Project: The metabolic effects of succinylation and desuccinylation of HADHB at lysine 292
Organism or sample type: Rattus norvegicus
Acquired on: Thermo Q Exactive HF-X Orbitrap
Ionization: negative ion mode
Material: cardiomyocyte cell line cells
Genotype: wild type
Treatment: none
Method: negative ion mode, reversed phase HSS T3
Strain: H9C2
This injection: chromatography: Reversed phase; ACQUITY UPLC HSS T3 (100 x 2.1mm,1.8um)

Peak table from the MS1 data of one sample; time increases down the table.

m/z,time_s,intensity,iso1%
380.3203,526,7.0e5,-
787.5974,526,6.7e5,-
864.5711,526,5.8e5,-
479.2968,526,5.4e5,-
437.2651,526,5.3e5,-
687.5451,527,2.2e6,-
243.0613,527,1.6e6,-
436.2833,527,1.6e6,-
212.9271,527,1.5e6,-
737.5372,527,1.4e6,-
832.6017,527,1.3e6,-
211.9284,527,1.3e6,-
738.5149,527,1.0e6,-
725.5246,527,9.4e5,-
867.5947,527,9.0e5,-
474.6885,527,6.8e5,-
164.0710,527,4.0e6,-
135.0299,527,3.9e6,-
817.5752,527,3.2e6,-
582.3747,527,2.7e6,-
240.9688,527,1.6e6,-
461.3685,527,1.4e6,-
151.0248,527,1.2e6,-
146.0448,527,1.2e6,-
104.0342,527,9.2e5,-
580.3654,527,8.1e5,-
314.9458,527,6.1e5,-
554.3471,527,4.6e5,-
279.2317,528,1.1e6,-
779.5679,528,7.7e5,-
95.0240,528,7.1e5,-
184.8853,529,4.2e6,-
186.8822,529,2.3e6,-
389.2889,529,1.6e6,-
346.0549,529,1.4e6,-
194.8765,529,8.6e5,-
242.9654,529,8.1e5,-
192.8798,529,7.7e5,-
218.9213,529,5.4e5,-
183.0041,529,2.3e6,-
148.0428,529,7.0e5,-
112.9982,529,6.0e5,-
244.9640,529,5.6e5,-
196.8748,529,5.6e5,-
323.0277,530,7.0e5,-
794.5481,530,6.6e5,-
315.2539,530,5.6e5,-
237.9497,530,5.2e5,-
94.9798,531,1.5e6,-
137.9857,531,6.8e5,-
170.8327,532,1.3e6,-
192.9576,532,1.2e6,-
172.8300,532,1.1e6,-
168.8355,532,1.0e6,-
85.0031,532,5.9e5,-
103.0025,532,4.9e5,-
165.0740,532,4.9e5,-
294.4804,533,3.5e6,-
94.9241,533,1.7e6,-
257.8189,533,8.9e5,-
255.8218,533,8.5e5,-
221.8523,533,7.1e5,-
179.8405,533,6.5e5,-
133.0497,533,4.8e5,-
178.9120,533,4.5e5,-
197.8076,533,2.7e6,-
195.8100,533,2.6e6,-
273.4742,533,2.4e6,-
202.9559,533,1.2e6,-
326.1096,533,1.2e6,-
143.9901,533,1.0e6,-
174.8861,533,7.1e5,-
219.8545,533,7.0e5,-
611.9478,533,6.1e5,-
177.9117,534,3.7e6,-
99.9247,534,3.2e6,-
134.8935,534,2.5e6,-
179.9090,534,1.3e6,-
199.8043,534,1.2e6,-
198.9311,534,9.4e5,-
153.8678,534,9.1e5,-
136.8908,534,8.1e5,-
119.9458,534,7.8e5,-
155.8645,534,7.6e5,-
115.9195,534,7.4e5,-
141.9349,534,7.0e5,-
199.9622,534,6.9e5,-
156.9435,534,6.6e5,-
203.8851,534,5.6e5,-
118.9257,535,4.9e6,-
146.9652,535,4.9e6,-
216.8532,535,1.3e6,-
362.0503,535,5.6e5,-
283.4680,535,5.3e5,-
161.9127,535,6.9e5,-
262.9586,535,6.8e5,-
846.6119,535,6.7e5,-
525.9311,535,5.5e5,-
274.9171,535,4.9e5,-
116.9176,536,1.1e6,-
225.9330,536,8.2e5,-
392.1198,536,6.2e5,-
116.9411,536,5.2e5,-
243.8993,536,4.7e5,-
818.5955,537,1.7e6,-
529.9471,537,1.2e6,-
506.9174,537,7.1e5,-
274.4725,537,6.7e5,-
301.9435,537,6.1e5,-
214.9055,537,4.5e5,-
332.8994,538,1.1e6,-
294.9806,539,7.3e5,-
181.9463,539,5.2e5,-
330.4449,539,4.7e5,-
164.8350,539,1.7e6,-
212.9099,539,9.8e5,-
96.9753,539,9.2e5,-
627.9200,539,5.9e5,-
162.8382,540,5.0e6,-
282.9658,540,3.0e6,-
524.9289,540,2.2e6,-
211.9050,540,1.0e6,-
523.9432,540,8.9e5,-
165.0181,540,6.9e5,-
290.9331,540,6.7e5,-
563.9489,540,5.3e5,-
429.1939,540,4.8e5,-
158.8456,540,4.8e5,-
189.8573,541,1.9e6,-
292.9136,541,1.2e6,-
313.4572,541,1.1e6,-
406.9363,541,1.0e6,-
140.9941,541,1.5e6,-
214.8793,541,9.8e5,-
549.9529,541,7.5e5,-
255.0285,541,6.1e5,-
156.9245,541,5.6e5,-
187.8597,542,2.8e6,-
138.9978,542,1.3e6,-
222.8417,542,8.3e5,-
340.8807,542,5.2e5,-
181.0086,543,5.6e6,-
261.9611,543,2.0e6,-
235.9493,543,1.2e6,-
422.9317,543,6.6e5,-
576.9062,543,5.5e5,-
268.8684,544,5.2e5,-
230.8679,545,8.9e5,-
213.0172,546,6.5e5,-
310.8344,547,8.6e5,-
196.8939,547,2.9e6,-
289.0092,547,1.2e6,-
308.8873,547,9.6e5,-
279.4497,547,5.1e5,-
364.9257,548,1.0e6,-
188.8620,548,7.6e5,-
116.9195,548,6.8e5,-
382.5501,548,6.1e5,-
327.9343,548,5.5e5,-
312.4638,548,5.4e5,-
96.9756,549,8.7e5,-
159.8778,549,5.5e5,-
271.9397,550,8.3e5,-
392.4160,550,5.8e5,-
284.8424,552,7.3e5,-
93.0335,552,4.6e5,-
240.9213,552,4.6e5,-
535.8716,552,4.6e5,-
252.4900,553,1.4e6,-
144.1098,554,1.4e6,-
160.1410,554,1.1e6,-
384.8701,554,5.7e5,-
240.9773,557,5.4e5,-
422.9317,557,4.7e5,-
119.0380,558,5.5e5,-
87.0440,560,1.1e6,-
85.0283,563,9.9e5,-
302.5328,564,9.6e5,-
240.4841,565,6.0e5,-
94.9241,566,1.5e6,-
106.0397,567,4.1e6,-
107.0242,567,8.7e5,-
121.0385,567,6.0e5,-
134.0349,567,5.5e5,-
130.0400,567,5.2e5,-
86.0235,569,1.8e6,-
82.0286,569,1.1e6,-
91.0291,569,8.3e5,-
108.0193,569,6.8e5,-
96.9756,574,8.3e5,-
91.0290,574,6.5e5,-
84.0273,574,4.5e5,-
87.0440,576,1.0e6,-
136.0507,583,7.0e5,-
92.0105,584,5.6e5,-
96.9756,587,6.7e5,-
88.0393,594,4.7e6,-
